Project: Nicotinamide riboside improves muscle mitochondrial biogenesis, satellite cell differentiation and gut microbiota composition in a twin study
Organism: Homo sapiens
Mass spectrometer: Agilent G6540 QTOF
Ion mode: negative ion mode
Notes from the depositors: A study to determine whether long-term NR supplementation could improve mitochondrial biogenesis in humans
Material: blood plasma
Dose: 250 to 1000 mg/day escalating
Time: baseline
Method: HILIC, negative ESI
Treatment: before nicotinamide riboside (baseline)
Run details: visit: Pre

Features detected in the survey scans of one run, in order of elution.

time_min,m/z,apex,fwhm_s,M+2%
7.89,228.991,9.4e2,14,-
7.89,490.997,9.1e2,23,-
7.89,306.999,7.9e2,3,-
7.90,244.987,9.3e2,12,-
7.90,740.998,7.9e2,21,-
7.90,342.991,7.8e2,4,-
7.92,336.861,1.1e3,4,-
7.92,330.842,8.4e2,2,-
7.93,458.991,8.1e2,17,-
7.93,655.000,7.8e2,19,-
7.94,356.994,9.3e2,16,-
7.95,388.990,8.7e2,9,-
7.95,314.992,8.2e2,23,-
7.96,400.990,1.0e3,20,-
7.96,326.991,9.6e2,18,-
7.96,450.991,9.5e2,10,-
7.96,538.996,8.9e2,6,-
7.96,252.992,8.8e2,12,-
7.97,414.991,8.6e2,3,-
7.97,611.001,8.2e2,19,-
7.98,344.993,8.6e2,8,-
7.98,637.003,8.5e2,15,-
7.98,743.001,7.9e2,10,-
7.99,522.997,1.0e3,34,-
7.99,432.994,9.2e2,21,-
8.00,408.991,9.0e2,16,-
8.01,400.994,9.5e2,23,-
8.01,334.990,8.8e2,8,-
8.01,423.005,8.7e2,8,-
8.01,452.994,8.7e2,25,-
8.02,402.991,7.8e2,7,-
8.02,564.996,7.8e2,15,-
8.03,308.999,1.0e3,8,-
8.03,307.001,8.3e2,6,-
8.03,470.996,7.8e2,38,-
8.04,472.996,8.4e2,42,-
8.04,428.993,8.3e2,6,-
8.04,530.994,7.7e2,7,-
8.05,226.994,1.1e3,9,-
8.06,498.999,9.1e2,9,-
8.11,132.868,9.5e2,9,-
8.12,668.788,1.0e3,4,-
8.12,500.995,7.9e2,14,-
8.13,350.992,9.0e2,6,-
8.16,550.999,7.9e2,16,-
8.18,356.994,7.9e2,9,-
8.19,406.992,8.1e2,18,-
8.20,420.997,8.4e2,14,-
8.20,376.990,8.1e2,23,-
8.21,428.991,7.9e2,5,-
8.22,160.842,8.3e2,13,-
8.23,348.993,8.3e2,7,-
8.24,423.000,8.4e2,6,-
8.24,504.998,7.9e2,13,-
8.25,318.986,1.1e3,19,-
8.26,294.984,8.7e2,15,-
8.29,356.998,7.9e2,7,-
8.30,194.991,8.3e2,9,-
8.31,334.994,9.2e2,15,-
8.33,350.992,1.0e3,39,-
8.33,259.002,9.8e2,10,-
8.33,162.839,8.6e2,26,-
8.33,244.987,7.9e2,10,-
8.34,440.997,9.7e2,31,-
8.34,418.992,8.0e2,21,-
8.34,521.000,7.8e2,10,-
8.35,468.990,7.7e2,4,-
8.36,392.993,9.5e2,20,-
8.37,505.000,7.8e2,11,-
8.38,358.995,8.0e2,10,-
8.39,276.993,1.2e3,23,-
8.39,458.990,1.1e3,7,-
8.39,292.987,8.1e2,25,-
8.39,344.991,7.8e2,18,-
8.40,218.990,9.9e2,31,-
8.40,472.999,8.5e2,29,-
8.41,368.995,8.7e2,7,-
8.42,314.989,8.5e2,28,-
8.42,664.994,8.0e2,6,-
8.43,376.986,9.0e2,8,-
8.43,522.998,8.7e2,16,-
8.44,528.998,8.1e2,15,-
8.45,374.990,1.0e3,18,-
8.45,583.007,7.8e2,3,-
8.45,595.000,7.8e2,10,-
8.46,464.999,8.5e2,5,-
8.47,569.002,7.9e2,9,-
8.50,502.995,9.3e2,24,-
8.50,391.000,9.1e2,31,-
8.51,547.003,8.6e2,3,-
8.52,324.994,9.6e2,18,-
8.52,423.002,8.1e2,9,-
8.52,384.995,7.8e2,15,-
8.53,438.993,8.0e2,11,-
8.54,300.993,8.4e2,17,-
8.54,424.990,8.1e2,9,-
8.55,276.993,1.1e3,30,-
8.55,400.991,8.0e2,3,-
8.56,344.984,8.7e2,7,-
8.57,386.990,8.1e2,10,-
8.59,624.999,7.9e2,11,-
8.61,294.985,9.2e2,14,-
8.62,336.993,9.2e2,6,-
8.62,302.989,8.9e2,19,-
8.66,458.990,8.0e2,10,-
8.68,342.989,9.6e2,13,-
8.68,391.001,8.6e2,4,-
8.70,440.995,8.0e2,12,-
8.70,518.994,7.9e2,7,-
8.71,376.988,7.8e2,10,-
8.71,316.988,7.8e2,18,-
8.72,356.996,1.0e3,22,-
8.72,696.999,8.3e2,19,-
8.73,244.986,8.3e2,7,-
8.74,388.998,8.4e2,7,-
8.75,384.992,9.6e2,17,-
8.75,374.995,8.2e2,5,-
8.77,314.990,9.3e2,10,-
8.77,294.989,8.6e2,18,-
8.78,322.993,9.2e2,7,-
8.78,546.998,8.1e2,24,-
8.80,268.987,9.5e2,13,-
8.80,438.994,8.3e2,15,-
8.81,540.993,8.9e2,12,-
8.81,374.989,8.5e2,7,-
8.81,370.992,8.3e2,6,-
8.81,555.007,8.0e2,4,-
8.82,426.985,8.5e2,6,-
8.83,554.996,1.0e3,9,-
8.84,457.000,8.2e2,6,-
8.84,436.993,8.0e2,7,-
8.84,569.003,7.9e2,13,-
8.85,132.868,7.9e2,18,-
8.85,545.000,7.8e2,8,-
8.87,396.991,9.0e2,6,-
8.87,689.003,7.9e2,17,-
8.87,420.993,7.8e2,4,-
8.88,314.990,1.0e3,13,-
8.88,517.001,8.2e2,9,-
8.89,356.999,1.2e3,5,-
8.89,312.991,8.8e2,11,-
8.89,522.997,8.6e2,21,-
8.91,358.995,1.1e3,39,-
8.91,418.990,8.8e2,10,-
8.91,494.997,8.1e2,13,-
8.92,548.998,9.5e2,5,-
8.92,490.996,8.3e2,20,-
8.92,520.997,8.1e2,12,-
8.93,466.996,7.7e2,34,-
8.94,408.993,9.3e2,43,-
8.94,547.001,7.9e2,7,-
8.96,218.988,9.8e2,13,-
8.96,291.007,8.0e2,5,-
8.97,500.997,8.5e2,4,-
8.97,711.000,7.8e2,28,-
8.98,585.001,8.1e2,21,-
8.98,414.997,7.7e2,16,-
8.99,318.985,9.8e2,18,-
8.99,308.997,9.2e2,6,-
9.00,356.993,1.1e3,16,-
9.00,434.997,9.1e2,17,-
9.00,92.007,7.7e2,7,-
9.01,448.994,8.3e2,16,-
9.01,341.007,7.8e2,7,-
9.01,655.002,7.8e2,10,-
9.02,406.993,8.2e2,26,-
9.02,314.995,8.1e2,7,-
9.03,458.998,1.1e3,6,-
9.03,484.995,8.3e2,22,-
9.03,555.002,8.2e2,34,-
9.03,486.993,7.8e2,18,-
9.04,458.990,9.5e2,9,-
9.04,488.992,7.9e2,16,-
9.05,528.999,8.0e2,26,-
9.05,423.002,7.9e2,6,-
9.06,406.999,8.3e2,9,-
9.06,342.993,7.7e2,10,-
9.07,324.994,1.0e3,15,-
9.07,468.995,9.1e2,11,-
9.07,382.996,8.6e2,6,-
9.08,350.992,7.8e2,17,-
9.09,296.997,8.9e2,31,-
9.09,390.996,8.4e2,12,-
9.09,567.007,8.2e2,7,-
9.09,473.002,7.8e2,6,-
9.10,308.994,8.5e2,7,-
9.10,620.993,8.0e2,20,-
9.12,392.991,9.5e2,16,-
9.12,456.996,8.3e2,7,-
9.12,830.993,8.0e2,10,-
9.13,332.998,8.3e2,29,-
9.13,452.996,8.3e2,48,-
9.13,384.996,8.2e2,8,-
9.13,587.006,7.7e2,8,-
9.14,699.004,8.8e2,9,-
9.15,276.994,1.2e3,18,-
9.15,408.994,1.0e3,37,-
9.15,552.999,1.0e3,6,-
9.15,496.995,7.9e2,13,-
9.16,400.991,8.7e2,17,-
9.18,268.987,9.4e2,13,-
9.18,434.998,8.6e2,7,-
9.18,482.997,8.6e2,45,-
9.19,341.001,8.5e2,25,-
9.21,308.998,1.0e3,37,-
9.21,376.991,8.9e2,5,-
9.21,532.997,8.8e2,46,-
9.22,404.994,8.4e2,3,-
9.24,318.984,9.4e2,22,-
9.24,440.997,9.3e2,24,-
9.24,400.992,9.1e2,6,-
9.26,294.985,9.2e2,13,-
9.27,291.005,8.1e2,7,-
9.27,550.995,8.0e2,29,-
9.29,474.998,7.9e2,3,-
9.31,470.996,8.9e2,33,-
9.32,502.998,1.0e3,13,-
9.32,458.991,9.0e2,14,-
9.33,535.002,9.9e2,9,-
9.33,614.996,7.7e2,12,-
9.34,356.996,1.0e3,28,-
9.34,416.994,9.1e2,6,-
9.34,438.995,8.3e2,9,-
9.34,473.000,8.0e2,23,-
9.35,706.999,8.1e2,13,-
9.36,633.000,8.2e2,10,-
9.36,368.993,7.8e2,32,-
9.37,326.990,1.1e3,67,-
9.37,314.989,9.1e2,52,-
9.37,360.994,7.8e2,20,-
9.37,428.993,7.8e2,29,-
9.38,514.999,7.7e2,38,-
9.41,228.992,8.3e2,8,-
9.41,485.000,7.7e2,20,-
9.44,516.999,8.9e2,13,-
9.44,456.993,8.1e2,15,-
9.45,300.993,8.6e2,34,-
9.46,339.003,8.9e2,6,-
9.46,374.991,8.8e2,24,-
9.46,400.996,7.7e2,7,-
9.47,294.989,7.8e2,8,-
9.49,436.993,8.7e2,39,-
9.49,512.995,8.1e2,18,-
9.50,439.000,9.6e2,15,-
9.53,186.104,9.7e2,5,-
9.53,520.994,8.5e2,5,-
9.54,440.996,9.1e2,31,-
9.54,338.990,8.1e2,7,-
9.55,615.003,8.0e2,16,-
9.56,244.989,1.1e3,13,-
9.57,400.992,1.1e3,10,-
9.57,458.993,8.3e2,18,-
9.58,420.995,8.5e2,4,-
9.59,430.996,8.4e2,23,-
9.59,586.999,8.3e2,10,-
9.59,617.004,8.2e2,17,-
9.60,426.988,8.4e2,11,-
9.61,418.992,9.1e2,16,-
9.61,406.994,7.8e2,28,-
9.63,384.992,7.9e2,17,-
9.64,434.993,8.0e2,21,-
9.65,294.986,9.1e2,9,-
9.65,500.995,8.1e2,14,-
9.66,603.002,7.9e2,4,-
9.67,350.993,8.6e2,4,-
9.67,290.988,8.3e2,5,-
9.68,348.994,8.7e2,7,-
9.68,456.992,8.3e2,7,-
9.69,470.997,8.6e2,29,-
9.70,408.992,1.0e3,17,-
9.70,334.996,7.8e2,8,-
9.70,613.005,7.7e2,8,-
9.73,368.993,8.3e2,7,-
9.73,341.002,8.2e2,11,-
9.73,478.993,7.7e2,7,-
9.75,472.997,8.2e2,15,-
9.77,276.993,1.2e3,46,-
9.77,356.996,9.6e2,6,-
9.78,450.993,8.4e2,12,-
9.78,532.996,8.2e2,4,-
9.79,581.002,8.8e2,16,-
9.79,504.998,8.3e2,53,-
9.80,324.993,1.1e3,21,-
9.80,546.996,8.2e2,8,-
9.80,382.997,7.9e2,6,-
9.81,498.998,9.0e2,15,-
9.81,549.007,9.0e2,10,-
9.81,601.003,8.1e2,24,-
9.82,374.991,1.0e3,29,-
9.82,334.991,9.4e2,12,-
9.82,417.000,8.4e2,4,-
9.82,388.993,8.3e2,20,-
9.82,522.996,8.2e2,6,-
9.83,356.994,8.3e2,28,-
9.84,584.994,8.2e2,9,-
9.85,490.995,7.8e2,37,-
9.86,344.988,8.2e2,5,-
9.87,618.999,8.1e2,23,-
9.88,452.998,9.4e2,50,-
9.89,376.990,7.7e2,9,-
9.90,396.996,9.7e2,12,-
9.90,717.002,7.7e2,36,-
9.91,516.994,8.4e2,4,-
9.91,408.995,8.3e2,4,-
9.91,444.995,7.9e2,25,-
9.92,484.992,7.8e2,17,-
9.95,482.992,1.0e3,4,-
9.95,570.996,8.8e2,20,-
9.96,582.995,7.8e2,6,-
9.97,92.007,1.1e3,4,-
9.97,390.999,1.1e3,15,-
9.97,372.992,8.0e2,7,-
9.97,384.991,7.9e2,7,-
9.98,430.997,7.8e2,13,-
10.01,436.994,1.0e3,7,-
10.02,540.995,8.2e2,8,-
10.03,424.989,8.3e2,17,-
10.03,350.989,8.1e2,6,-
10.03,408.997,7.9e2,3,-
10.04,472.997,8.9e2,30,-
10.04,341.001,8.4e2,11,-
10.05,268.987,9.0e2,32,-
10.05,318.989,8.2e2,13,-
10.06,423.007,8.7e2,9,-
10.06,450.995,8.3e2,4,-
10.07,388.997,8.0e2,9,-
10.07,481.001,7.8e2,10,-
10.08,354.988,8.3e2,7,-
10.10,484.997,9.1e2,8,-
10.10,510.995,9.0e2,15,-
10.10,569.012,7.8e2,4,-
10.11,314.990,8.6e2,11,-
10.11,390.996,7.9e2,18,-
10.13,466.999,8.5e2,10,-
10.14,440.996,8.8e2,13,-
10.15,256.985,8.1e2,3,-
10.17,259.000,9.7e2,4,-
10.17,438.988,8.0e2,4,-
10.18,350.993,8.7e2,16,-
10.18,649.003,8.6e2,11,-
10.19,396.991,8.3e2,12,-
10.19,529.004,8.2e2,12,-
10.22,400.993,9.8e2,9,-
10.24,341.005,9.7e2,9,-
10.24,318.990,9.0e2,9,-
10.24,338.993,8.1e2,3,-
10.29,408.997,1.1e3,5,-
10.30,456.993,8.8e2,10,-
10.30,376.990,8.5e2,18,-
10.30,564.999,7.8e2,41,-
10.31,474.996,8.7e2,45,-
10.31,681.006,8.4e2,9,-
10.32,416.999,9.1e2,14,-
10.33,550.999,8.3e2,7,-
10.34,500.998,8.4e2,28,-
10.35,324.994,1.0e3,21,-
10.36,408.992,1.0e3,29,-
10.36,506.994,8.3e2,13,-
10.36,314.992,8.2e2,11,-
10.37,406.993,8.0e2,4,-
10.38,230.987,9.8e2,16,-
10.38,484.994,8.6e2,18,-
10.38,352.986,7.8e2,5,-
10.40,338.996,8.0e2,9,-
10.41,526.997,7.9e2,9,-
10.42,566.998,9.1e2,7,-
10.42,424.990,8.1e2,11,-
10.43,344.988,9.7e2,6,-
10.45,532.999,7.8e2,16,-
10.45,400.993,7.7e2,3,-
10.46,584.998,8.9e2,21,-
10.46,692.999,8.8e2,5,-
10.47,180.989,1.1e3,18,-
10.47,119.036,9.1e2,6,-
10.47,552.998,8.6e2,10,-
10.47,636.999,7.8e2,15,-
10.49,318.986,9.7e2,24,-
10.50,531.006,7.7e2,18,-
10.52,362.990,8.0e2,8,-
10.52,420.998,7.8e2,17,-
10.53,423.003,8.3e2,9,-
10.55,334.995,7.7e2,15,-
10.56,602.994,7.9e2,8,-
10.57,256.987,8.3e2,10,-
10.57,635.004,7.8e2,13,-
10.60,344.982,1.1e3,10,-
10.60,536.999,1.0e3,18,-
10.60,795.003,8.7e2,8,-
10.61,446.994,8.9e2,6,-
10.61,556.996,8.3e2,22,-
10.61,307.001,8.3e2,20,-
10.61,522.995,7.8e2,10,-
10.62,372.996,9.1e2,16,-
10.63,450.991,9.9e2,22,-
10.63,444.986,9.6e2,19,-
10.63,532.997,8.6e2,4,-
10.64,394.983,1.0e3,14,-
10.64,440.998,8.6e2,11,-
10.66,356.996,9.3e2,29,-
10.66,390.996,8.7e2,18,-
